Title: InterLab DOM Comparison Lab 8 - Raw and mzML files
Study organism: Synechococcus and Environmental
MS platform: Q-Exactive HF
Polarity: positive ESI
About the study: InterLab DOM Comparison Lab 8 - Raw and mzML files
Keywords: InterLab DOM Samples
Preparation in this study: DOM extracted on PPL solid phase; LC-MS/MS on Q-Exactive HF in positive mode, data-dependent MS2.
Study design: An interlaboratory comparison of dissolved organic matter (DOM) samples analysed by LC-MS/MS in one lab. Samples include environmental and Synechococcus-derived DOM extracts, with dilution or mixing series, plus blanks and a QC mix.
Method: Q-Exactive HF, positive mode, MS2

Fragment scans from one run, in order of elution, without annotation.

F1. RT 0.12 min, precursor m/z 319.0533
```
216.157; 1.00
231.995; 0.77
250.006; 0.69
255.011; 0.31
273.022; 0.18
301.697; 0.14
296.071; 0.08
268.081; 0.07
57.071; 0.05
255.138; 0.05
61.919; 0.05
236.082; 0.05
273.150; 0.05
96.134; 0.05
109.990; 0.05
65.942; 0.05
149.061; 0.04
74.980; 0.04
157.083; 0.04
```

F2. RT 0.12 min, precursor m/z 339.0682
```
316.052; 1.00
84.960; 0.57
298.042; 0.24
288.058; 0.19
334.063; 0.13
102.970; 0.11
301.694; 0.10
306.068; 0.07
120.981; 0.06
247.096; 0.04
339.068; 0.04
261.113; 0.04
261.147; 0.04
312.237; 0.03
83.008; 0.03
```

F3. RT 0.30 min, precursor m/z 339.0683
```
316.053; 1.00
84.960; 0.53
219.896; 0.33
334.063; 0.23
288.057; 0.21
298.042; 0.16
102.971; 0.13
306.068; 0.11
339.067; 0.07
120.981; 0.05
301.700; 0.04
110.885; 0.04
66.886; 0.04
336.336; 0.03
128.926; 0.03
315.881; 0.03
187.917; 0.03
```

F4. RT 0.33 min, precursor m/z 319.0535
```
231.995; 1.00
250.006; 0.90
255.011; 0.47
221.142; 0.42
273.021; 0.14
57.071; 0.08
273.147; 0.08
301.689; 0.06
240.008; 0.06
296.068; 0.05
70.963; 0.05
234.082; 0.05
255.787; 0.05
84.886; 0.05
316.754; 0.05
```

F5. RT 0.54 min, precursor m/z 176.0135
```
125.003; 1.00
158.003; 0.33
106.992; 0.30
176.013; 0.29
97.008; 0.16
148.018; 0.05
```

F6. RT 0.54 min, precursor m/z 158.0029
```
125.003; 1.00
106.992; 0.62
97.008; 0.23
95.050; 0.11
78.998; 0.10
141.000; 0.09
158.003; 0.05
105.045; 0.03
```

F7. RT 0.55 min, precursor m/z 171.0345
```
130.017; 1.00
148.019; 0.54
130.008; 0.28
148.027; 0.26
97.008; 0.23
120.024; 0.14
102.022; 0.12
112.007; 0.09
88.953; 0.09
120.032; 0.06
107.001; 0.05
153.033; 0.05
78.998; 0.03
```

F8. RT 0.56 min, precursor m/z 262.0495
```
239.033; 1.00
216.018; 0.36
257.044; 0.36
234.028; 0.29
215.839; 0.04
```

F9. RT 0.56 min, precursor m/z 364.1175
```
318.086; 1.00
300.075; 0.95
290.091; 0.17
262.023; 0.15
244.013; 0.14
272.080; 0.06
234.028; 0.05
282.064; 0.05
216.018; 0.05
322.936; 0.05
323.091; 0.04
```

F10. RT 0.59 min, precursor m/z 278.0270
```
231.995; 1.00
250.006; 0.72
255.011; 0.17
213.984; 0.08
273.021; 0.06
236.949; 0.04
```

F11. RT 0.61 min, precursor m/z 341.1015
```
318.085; 1.00
300.075; 0.88
262.023; 0.13
290.091; 0.12
244.012; 0.11
217.858; 0.09
162.076; 0.07
323.092; 0.05
90.977; 0.05
234.028; 0.04
272.081; 0.04
216.018; 0.04
282.065; 0.04
318.050; 0.03
```

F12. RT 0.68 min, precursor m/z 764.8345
```
288.922; 1.00
220.935; 0.37
424.896; 0.33
90.977; 0.29
226.951; 0.17
356.910; 0.13
301.703; 0.12
158.964; 0.10
301.681; 0.08
492.886; 0.06
545.594; 0.06
430.389; 0.06
534.131; 0.05
251.763; 0.05
64.884; 0.05
438.007; 0.05
639.069; 0.05
382.729; 0.05
64.960; 0.05
545.550; 0.05
480.082; 0.04
64.882; 0.04
64.026; 0.04
```

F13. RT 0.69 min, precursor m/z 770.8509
```
217.189; 1.00
226.951; 0.40
362.927; 0.17
430.914; 0.15
301.688; 0.12
90.977; 0.08
339.079; 0.07
150.027; 0.06
145.843; 0.06
267.834; 0.06
359.311; 0.06
64.887; 0.06
294.980; 0.06
```

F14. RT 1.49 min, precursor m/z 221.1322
```
221.129; 1.00
161.096; 0.22
175.112; 0.22
161.060; 0.15
133.101; 0.14
119.086; 0.12
203.081; 0.11
95.050; 0.11
203.107; 0.11
147.117; 0.11
171.085; 0.11
111.044; 0.10
175.075; 0.10
189.095; 0.09
193.086; 0.08
112.048; 0.08
203.070; 0.08
124.076; 0.08
129.074; 0.08
147.080; 0.07
143.070; 0.07
105.070; 0.07
142.996; 0.07
69.987; 0.06
110.073; 0.06
```

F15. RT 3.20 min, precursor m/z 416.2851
```
89.060; 1.00
416.280; 0.96
301.696; 0.84
381.118; 0.84
133.086; 0.83
371.228; 0.75
398.170; 0.66
239.149; 0.63
177.112; 0.57
381.156; 0.51
384.154; 0.43
335.112; 0.41
182.082; 0.39
86.097; 0.39
84.081; 0.37
81.034; 0.35
149.060; 0.33
242.237; 0.33
313.281; 0.33
307.120; 0.32
99.045; 0.32
286.302; 0.31
204.102; 0.30
181.135; 0.28
187.989; 0.28
87.045; 0.28
201.832; 0.28
```

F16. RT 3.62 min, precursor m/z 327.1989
```
327.194; 1.00
295.129; 0.39
208.029; 0.35
267.099; 0.34
217.086; 0.31
310.128; 0.30
309.133; 0.27
309.187; 0.25
263.127; 0.25
309.148; 0.24
263.091; 0.24
189.091; 0.24
182.050; 0.23
235.096; 0.22
221.081; 0.21
203.107; 0.21
161.096; 0.21
141.037; 0.20
309.096; 0.20
281.101; 0.20
267.136; 0.20
177.091; 0.19
281.116; 0.19
291.123; 0.19
245.118; 0.19
207.102; 0.18
250.108; 0.18
193.086; 0.18
```

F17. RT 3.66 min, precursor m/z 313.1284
```
313.125; 1.00
281.114; 0.49
277.107; 0.46
221.092; 0.45
235.097; 0.45
295.118; 0.42
221.081; 0.41
295.135; 0.38
249.112; 0.37
253.120; 0.36
231.102; 0.34
217.086; 0.32
249.076; 0.32
268.118; 0.31
203.107; 0.29
175.076; 0.29
193.086; 0.28
203.071; 0.27
296.113; 0.26
207.102; 0.26
207.065; 0.25
295.098; 0.25
267.137; 0.24
177.091; 0.24
259.097; 0.24
295.080; 0.24
109.065; 0.23
189.091; 0.23
```

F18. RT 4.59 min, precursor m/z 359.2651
```
359.264; 1.00
341.138; 0.11
210.160; 0.09
313.143; 0.09
301.688; 0.08
299.127; 0.08
267.138; 0.07
281.118; 0.07
267.102; 0.07
239.106; 0.07
253.122; 0.06
239.143; 0.06
341.254; 0.06
263.091; 0.06
211.111; 0.05
217.085; 0.05
271.132; 0.05
313.107; 0.05
189.090; 0.05
295.116; 0.05
111.044; 0.05
253.108; 0.05
109.065; 0.05
295.133; 0.04
185.096; 0.04
107.086; 0.04
221.080; 0.04
225.091; 0.04
```

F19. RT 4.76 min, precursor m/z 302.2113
```
287.050; 1.00
302.211; 0.80
286.047; 0.08
284.258; 0.07
146.096; 0.05
```

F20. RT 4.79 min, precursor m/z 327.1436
```
327.142; 1.00
249.112; 0.24
309.132; 0.24
263.128; 0.22
231.101; 0.19
221.081; 0.17
235.097; 0.17
309.097; 0.17
291.123; 0.15
267.086; 0.15
217.086; 0.15
189.091; 0.14
249.076; 0.14
277.107; 0.14
263.092; 0.13
203.107; 0.13
281.102; 0.13
175.076; 0.13
193.086; 0.12
203.070; 0.12
161.096; 0.12
177.091; 0.12
281.138; 0.11
221.117; 0.11
207.102; 0.11
219.161; 0.10
217.122; 0.10
219.174; 0.10
```

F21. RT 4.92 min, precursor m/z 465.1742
```
465.178; 1.00
447.168; 0.50
401.159; 0.37
220.953; 0.37
429.155; 0.33
369.134; 0.26
447.130; 0.26
387.108; 0.25
419.134; 0.24
433.155; 0.23
355.153; 0.23
401.125; 0.22
313.143; 0.21
267.102; 0.20
387.145; 0.20
415.146; 0.20
369.097; 0.19
383.148; 0.19
253.122; 0.18
295.096; 0.18
227.106; 0.18
323.127; 0.18
383.186; 0.18
373.128; 0.17
433.116; 0.17
359.113; 0.17
327.123; 0.17
341.102; 0.16
```

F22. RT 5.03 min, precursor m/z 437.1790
```
419.135; 1.00
437.184; 0.93
419.172; 0.75
373.129; 0.71
359.111; 0.68
373.164; 0.62
391.140; 0.59
345.131; 0.52
401.156; 0.52
359.147; 0.51
313.106; 0.51
405.116; 0.50
401.127; 0.50
341.137; 0.48
387.106; 0.47
271.097; 0.44
220.941; 0.44
377.120; 0.40
355.153; 0.38
331.116; 0.38
313.141; 0.38
285.112; 0.37
281.117; 0.36
355.119; 0.35
267.102; 0.35
405.161; 0.34
387.145; 0.34
299.092; 0.33
```

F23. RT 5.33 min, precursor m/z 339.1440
```
339.141; 1.00
321.132; 0.64
261.112; 0.57
293.138; 0.52
279.123; 0.50
275.128; 0.45
233.117; 0.41
215.107; 0.41
307.115; 0.38
219.101; 0.35
289.107; 0.34
243.102; 0.33
247.096; 0.32
303.122; 0.31
201.091; 0.29
173.096; 0.29
233.081; 0.27
229.086; 0.26
187.112; 0.26
177.091; 0.24
191.106; 0.24
247.133; 0.24
189.091; 0.24
275.091; 0.24
203.107; 0.24
187.076; 0.23
265.107; 0.22
321.168; 0.22
```

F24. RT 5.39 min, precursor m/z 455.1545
```
359.113; 1.00
405.121; 0.83
405.150; 0.80
377.124; 0.74
373.128; 0.73
437.180; 0.72
419.133; 0.72
391.140; 0.70
345.097; 0.70
437.143; 0.66
317.103; 0.65
423.129; 0.65
409.149; 0.64
359.148; 0.62
331.117; 0.61
271.096; 0.58
327.122; 0.57
301.689; 0.56
285.112; 0.54
205.086; 0.54
341.102; 0.54
313.107; 0.51
395.133; 0.51
345.133; 0.51
363.144; 0.50
257.117; 0.49
303.122; 0.49
391.102; 0.47
```

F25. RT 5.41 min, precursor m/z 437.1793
```
437.181; 1.00
419.134; 0.57
419.171; 0.56
161.129; 0.42
359.112; 0.42
359.148; 0.41
391.139; 0.41
373.165; 0.41
345.133; 0.39
299.128; 0.38
401.160; 0.36
341.138; 0.35
313.144; 0.34
327.122; 0.32
401.125; 0.31
387.142; 0.30
331.117; 0.29
373.125; 0.29
377.120; 0.29
281.117; 0.28
405.120; 0.26
239.107; 0.25
341.102; 0.25
355.153; 0.25
313.107; 0.25
253.122; 0.25
391.175; 0.24
243.102; 0.24
```

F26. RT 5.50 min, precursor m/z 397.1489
```
397.145; 1.00
379.137; 0.73
319.117; 0.73
217.012; 0.56
273.112; 0.51
301.107; 0.50
259.097; 0.49
347.112; 0.49
351.142; 0.47
361.127; 0.47
291.122; 0.46
333.132; 0.45
231.101; 0.45
365.121; 0.42
245.117; 0.40
287.127; 0.39
305.101; 0.39
305.137; 0.37
277.106; 0.37
337.126; 0.37
215.107; 0.31
245.081; 0.31
241.085; 0.29
319.152; 0.29
361.163; 0.28
213.091; 0.28
287.092; 0.27
333.095; 0.27
```

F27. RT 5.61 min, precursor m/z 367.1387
```
367.136; 1.00
349.128; 0.42
289.107; 0.38
349.165; 0.37
307.117; 0.29
321.133; 0.28
261.112; 0.28
303.122; 0.28
218.200; 0.28
335.111; 0.27
243.102; 0.26
201.091; 0.23
331.153; 0.23
275.128; 0.22
229.086; 0.22
289.143; 0.22
317.102; 0.22
303.159; 0.21
247.097; 0.20
271.097; 0.19
257.117; 0.19
271.132; 0.18
215.107; 0.18
229.122; 0.16
331.118; 0.16
293.101; 0.16
173.096; 0.15
203.107; 0.15
```

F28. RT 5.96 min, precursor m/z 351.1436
```
351.142; 1.00
333.132; 0.29
245.117; 0.26
291.122; 0.22
273.112; 0.21
305.137; 0.20
333.168; 0.18
231.102; 0.18
319.115; 0.17
259.096; 0.16
287.127; 0.16
227.107; 0.14
203.107; 0.13
315.158; 0.13
217.122; 0.12
259.133; 0.12
213.091; 0.11
217.086; 0.11
199.112; 0.11
241.122; 0.11
301.107; 0.10
287.165; 0.10
277.107; 0.10
255.102; 0.10
245.154; 0.10
173.096; 0.09
273.148; 0.09
315.123; 0.09
```

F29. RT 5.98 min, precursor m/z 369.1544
```
369.151; 1.00
291.123; 0.54
351.143; 0.53
337.127; 0.47
309.132; 0.44
231.101; 0.43
319.118; 0.38
273.112; 0.35
245.117; 0.35
203.107; 0.32
277.107; 0.32
305.137; 0.28
259.097; 0.27
189.091; 0.26
323.146; 0.26
263.128; 0.26
333.133; 0.25
217.085; 0.23
203.070; 0.22
305.101; 0.22
217.122; 0.21
263.092; 0.21
249.112; 0.20
220.058; 0.20
309.097; 0.18
235.096; 0.18
177.091; 0.18
277.143; 0.18
```

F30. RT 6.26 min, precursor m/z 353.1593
```
353.157; 1.00
335.148; 0.60
275.128; 0.48
215.107; 0.44
303.123; 0.43
307.153; 0.42
229.122; 0.39
247.133; 0.38
293.138; 0.37
261.112; 0.37
289.143; 0.37
233.118; 0.36
321.131; 0.29
257.117; 0.29
317.139; 0.29
201.091; 0.28
247.096; 0.28
243.102; 0.28
293.102; 0.27
261.076; 0.26
229.086; 0.25
187.112; 0.25
275.092; 0.24
220.950; 0.24
219.102; 0.24
336.152; 0.24
173.096; 0.24
335.112; 0.22
```

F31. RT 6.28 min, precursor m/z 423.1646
```
423.163; 1.00
405.154; 0.32
345.133; 0.28
391.139; 0.20
285.112; 0.18
363.142; 0.18
377.159; 0.17
373.128; 0.17
359.148; 0.17
317.139; 0.17
405.191; 0.17
327.122; 0.15
405.117; 0.15
331.117; 0.15
387.144; 0.15
257.117; 0.14
299.127; 0.14
313.107; 0.13
327.159; 0.13
303.123; 0.13
271.096; 0.12
225.091; 0.12
345.169; 0.12
331.153; 0.12
313.142; 0.12
387.180; 0.11
229.122; 0.11
239.106; 0.11
```

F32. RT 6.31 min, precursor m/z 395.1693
```
395.168; 1.00
377.158; 0.61
317.138; 0.56
345.133; 0.47
218.059; 0.43
349.164; 0.42
335.147; 0.40
331.153; 0.40
363.142; 0.39
257.117; 0.39
271.133; 0.38
359.149; 0.38
303.122; 0.35
275.127; 0.33
285.112; 0.32
243.101; 0.31
299.127; 0.31
229.122; 0.30
377.121; 0.27
331.117; 0.26
243.138; 0.26
271.096; 0.26
303.159; 0.26
289.143; 0.25
317.102; 0.25
215.107; 0.24
321.132; 0.24
261.112; 0.23
```

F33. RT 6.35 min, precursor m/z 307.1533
```
307.152; 1.00
289.143; 0.15
217.075; 0.13
83.050; 0.13
247.097; 0.12
247.133; 0.12
275.127; 0.11
261.149; 0.10
229.122; 0.10
187.112; 0.09
289.107; 0.09
215.107; 0.09
201.091; 0.08
201.127; 0.08
243.138; 0.07
275.091; 0.07
173.096; 0.07
219.102; 0.07
159.117; 0.06
233.117; 0.06
229.086; 0.06
159.081; 0.06
261.113; 0.06
187.075; 0.06
145.101; 0.06
271.132; 0.05
219.138; 0.05
223.097; 0.05
```

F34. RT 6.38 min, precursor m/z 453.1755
```
453.173; 1.00
375.143; 0.55
403.138; 0.40
329.138; 0.39
421.149; 0.38
435.166; 0.34
343.116; 0.33
361.128; 0.31
357.132; 0.31
301.107; 0.30
315.122; 0.29
389.159; 0.27
417.154; 0.26
297.112; 0.26
301.144; 0.24
389.124; 0.24
417.190; 0.24
217.269; 0.23
255.102; 0.23
287.127; 0.23
407.170; 0.23
343.154; 0.23
407.133; 0.22
329.102; 0.22
347.149; 0.22
393.155; 0.22
393.117; 0.22
403.102; 0.21
```

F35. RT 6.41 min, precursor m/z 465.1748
```
465.173; 1.00
447.165; 0.27
387.143; 0.22
433.150; 0.22
447.203; 0.18
327.123; 0.16
405.154; 0.15
415.138; 0.15
373.165; 0.15
373.127; 0.14
341.138; 0.13
419.171; 0.13
415.176; 0.13
271.096; 0.12
401.195; 0.12
401.159; 0.12
309.148; 0.11
387.180; 0.11
429.155; 0.11
369.133; 0.11
359.149; 0.11
355.154; 0.11
397.163; 0.11
281.117; 0.11
239.106; 0.10
295.132; 0.10
309.112; 0.10
369.169; 0.10
```

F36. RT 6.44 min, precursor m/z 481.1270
```
481.127; 1.00
93.070; 0.29
119.086; 0.29
81.070; 0.28
89.042; 0.27
220.955; 0.22
145.101; 0.20
131.086; 0.19
79.055; 0.19
159.117; 0.18
107.086; 0.18
121.101; 0.17
133.101; 0.17
95.086; 0.16
171.117; 0.15
67.055; 0.15
371.149; 0.15
105.070; 0.15
91.055; 0.15
403.139; 0.15
71.050; 0.14
449.143; 0.12
287.200; 0.12
385.164; 0.12
417.153; 0.12
389.124; 0.12
135.080; 0.12
311.128; 0.12
```

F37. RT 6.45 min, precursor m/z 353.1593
```
353.157; 1.00
335.148; 0.46
275.127; 0.43
261.112; 0.35
293.137; 0.32
289.143; 0.30
247.132; 0.28
233.117; 0.28
307.152; 0.27
303.123; 0.25
229.122; 0.24
247.097; 0.24
215.107; 0.24
321.132; 0.24
187.112; 0.23
173.096; 0.22
243.101; 0.20
275.091; 0.19
201.091; 0.19
219.102; 0.19
279.122; 0.19
293.102; 0.18
233.081; 0.17
317.138; 0.17
289.106; 0.17
257.117; 0.17
261.148; 0.16
205.086; 0.16
```

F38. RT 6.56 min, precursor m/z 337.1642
```
337.162; 1.00
319.154; 0.32
277.107; 0.25
291.159; 0.22
259.133; 0.21
231.102; 0.20
273.149; 0.20
259.097; 0.18
203.107; 0.18
245.117; 0.18
217.086; 0.17
277.143; 0.17
231.138; 0.16
291.122; 0.16
217.122; 0.16
301.144; 0.15
305.101; 0.15
245.154; 0.15
305.137; 0.13
213.127; 0.13
241.122; 0.13
189.091; 0.13
199.111; 0.12
319.116; 0.12
273.112; 0.12
287.127; 0.12
213.091; 0.12
73.065; 0.11
```

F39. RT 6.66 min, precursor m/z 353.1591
```
353.157; 1.00
335.148; 0.40
275.128; 0.38
293.137; 0.34
307.153; 0.30
321.132; 0.29
247.133; 0.27
233.117; 0.27
215.107; 0.26
303.123; 0.25
257.117; 0.23
289.143; 0.23
261.112; 0.23
229.122; 0.22
247.097; 0.22
187.112; 0.21
201.091; 0.20
243.102; 0.20
275.092; 0.19
279.122; 0.18
173.096; 0.18
219.102; 0.17
293.102; 0.17
335.185; 0.17
233.081; 0.16
261.148; 0.16
317.138; 0.15
205.086; 0.14
```

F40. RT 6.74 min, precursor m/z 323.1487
```
323.147; 1.00
305.138; 0.33
245.117; 0.33
217.122; 0.28
263.128; 0.27
231.102; 0.27
305.174; 0.26
291.122; 0.26
277.143; 0.25
203.107; 0.21
259.133; 0.20
189.091; 0.18
249.112; 0.16
273.112; 0.15
263.091; 0.14
175.112; 0.14
185.096; 0.13
161.096; 0.13
227.107; 0.13
217.086; 0.13
245.081; 0.12
231.138; 0.12
203.070; 0.12
231.065; 0.12
175.075; 0.12
287.163; 0.11
159.081; 0.11
171.117; 0.11
```

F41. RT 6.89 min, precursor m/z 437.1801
```
437.179; 1.00
419.170; 0.32
359.148; 0.22
387.144; 0.19
405.154; 0.18
373.164; 0.18
391.174; 0.18
327.123; 0.17
331.154; 0.16
345.133; 0.16
377.158; 0.16
341.139; 0.15
327.159; 0.15
299.128; 0.15
257.117; 0.14
271.133; 0.14
317.138; 0.13
281.117; 0.13
419.206; 0.13
285.112; 0.13
359.185; 0.13
285.149; 0.12
401.195; 0.12
345.170; 0.12
313.143; 0.12
243.101; 0.12
331.117; 0.12
373.128; 0.11
```

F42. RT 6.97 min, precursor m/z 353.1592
```
353.157; 1.00
275.128; 0.17
335.148; 0.16
293.138; 0.15
321.133; 0.15
215.107; 0.12
261.112; 0.12
307.153; 0.12
233.117; 0.11
303.122; 0.10
247.133; 0.10
335.184; 0.09
229.123; 0.09
201.091; 0.09
243.102; 0.08
187.112; 0.08
173.096; 0.08
219.101; 0.08
233.081; 0.07
257.118; 0.07
289.144; 0.07
247.097; 0.07
303.159; 0.07
279.123; 0.07
109.065; 0.06
289.106; 0.06
219.138; 0.06
159.117; 0.06
```

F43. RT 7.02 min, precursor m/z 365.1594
```
365.158; 1.00
347.149; 0.29
287.128; 0.29
319.153; 0.26
305.138; 0.25
333.133; 0.22
227.107; 0.21
347.184; 0.21
273.112; 0.21
245.117; 0.20
259.133; 0.19
241.122; 0.18
199.112; 0.18
315.122; 0.16
255.101; 0.16
301.143; 0.15
273.148; 0.14
329.174; 0.13
231.102; 0.13
333.170; 0.13
269.117; 0.12
291.122; 0.12
287.164; 0.12
231.138; 0.12
329.138; 0.12
259.097; 0.11
217.122; 0.11
171.117; 0.11
```

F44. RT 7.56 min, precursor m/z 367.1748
```
367.173; 1.00
275.128; 0.28
289.143; 0.26
335.148; 0.25
229.122; 0.24
349.163; 0.22
307.153; 0.21
247.133; 0.18
317.138; 0.18
321.167; 0.18
187.112; 0.16
215.107; 0.16
257.117; 0.15
271.132; 0.15
303.158; 0.15
335.110; 0.13
261.113; 0.13
233.117; 0.13
201.127; 0.13
175.112; 0.12
133.101; 0.12
243.101; 0.12
243.138; 0.12
303.122; 0.12
247.096; 0.12
293.138; 0.12
229.086; 0.12
349.200; 0.11
```

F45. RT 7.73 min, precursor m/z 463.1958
```
463.194; 1.00
445.185; 0.19
385.164; 0.15
445.221; 0.14
431.170; 0.13
385.201; 0.12
403.174; 0.12
371.150; 0.11
297.148; 0.10
413.161; 0.10
427.212; 0.10
399.181; 0.09
367.154; 0.09
357.170; 0.09
353.138; 0.09
301.685; 0.09
371.186; 0.09
311.164; 0.09
219.102; 0.08
399.214; 0.08
413.194; 0.08
311.129; 0.08
147.080; 0.08
83.050; 0.08
109.065; 0.07
343.117; 0.07
325.143; 0.07
431.208; 0.07
```

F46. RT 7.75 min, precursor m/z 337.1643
```
337.162; 1.00
259.133; 0.32
277.143; 0.30
245.117; 0.26
231.138; 0.26
319.153; 0.25
305.138; 0.22
291.159; 0.22
217.122; 0.21
319.189; 0.18
277.107; 0.17
287.128; 0.17
203.107; 0.15
227.106; 0.15
173.096; 0.14
263.128; 0.14
189.091; 0.13
231.102; 0.13
199.112; 0.13
217.087; 0.13
245.154; 0.13
245.081; 0.13
161.096; 0.12
171.117; 0.12
241.122; 0.12
259.096; 0.11
123.080; 0.11
287.163; 0.11
```

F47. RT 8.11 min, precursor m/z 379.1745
```
379.173; 1.00
301.143; 0.32
361.164; 0.23
319.153; 0.23
287.127; 0.22
361.200; 0.21
347.148; 0.21
259.133; 0.20
329.138; 0.20
241.122; 0.19
245.117; 0.17
255.137; 0.16
273.148; 0.16
305.138; 0.16
333.169; 0.16
315.159; 0.15
217.122; 0.14
227.107; 0.14
269.117; 0.14
283.133; 0.13
231.138; 0.12
121.101; 0.12
213.127; 0.12
329.174; 0.12
301.688; 0.11
157.101; 0.11
199.112; 0.11
315.122; 0.11
```

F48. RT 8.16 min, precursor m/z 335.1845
```
335.183; 1.00
317.174; 0.26
303.159; 0.25
275.127; 0.21
257.117; 0.21
229.122; 0.19
275.164; 0.19
303.122; 0.19
215.107; 0.18
317.138; 0.18
257.153; 0.18
289.180; 0.17
187.111; 0.16
243.102; 0.16
289.144; 0.15
285.148; 0.15
177.091; 0.14
201.091; 0.14
173.096; 0.13
163.075; 0.13
271.169; 0.13
271.120; 0.12
285.112; 0.12
261.113; 0.11
261.148; 0.11
201.127; 0.11
299.163; 0.10
243.138; 0.10
```

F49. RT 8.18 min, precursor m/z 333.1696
```
333.167; 1.00
315.159; 0.29
273.149; 0.26
301.143; 0.26
255.138; 0.23
287.164; 0.22
213.128; 0.20
273.112; 0.19
227.107; 0.18
241.122; 0.17
315.194; 0.16
227.143; 0.16
259.132; 0.16
199.112; 0.15
171.117; 0.14
283.133; 0.14
220.949; 0.13
301.106; 0.12
245.117; 0.12
315.123; 0.12
255.102; 0.11
109.102; 0.11
185.096; 0.11
245.154; 0.10
297.185; 0.10
269.154; 0.10
185.133; 0.10
203.107; 0.10
```

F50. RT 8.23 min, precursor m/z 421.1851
```
421.183; 1.00
389.159; 0.22
220.959; 0.22
403.176; 0.16
343.154; 0.15
361.163; 0.14
371.185; 0.12
329.138; 0.11
283.133; 0.11
311.127; 0.10
269.117; 0.10
315.158; 0.10
343.190; 0.10
389.195; 0.09
371.149; 0.09
329.175; 0.09
403.211; 0.09
357.169; 0.09
259.133; 0.08
311.163; 0.08
375.180; 0.08
325.179; 0.08
213.091; 0.08
133.101; 0.08
297.148; 0.07
175.112; 0.07
287.126; 0.07
227.106; 0.07
```

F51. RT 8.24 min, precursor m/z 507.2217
```
507.220; 1.00
429.191; 0.20
301.690; 0.19
489.212; 0.17
443.169; 0.16
217.123; 0.15
311.128; 0.15
401.194; 0.14
107.086; 0.14
257.118; 0.13
475.195; 0.13
415.176; 0.11
95.050; 0.11
171.117; 0.11
471.202; 0.11
161.096; 0.11
109.065; 0.10
355.154; 0.10
81.070; 0.09
213.127; 0.09
151.075; 0.09
149.060; 0.09
375.043; 0.09
313.144; 0.09
121.065; 0.09
207.101; 0.09
490.212; 0.09
425.199; 0.09
```
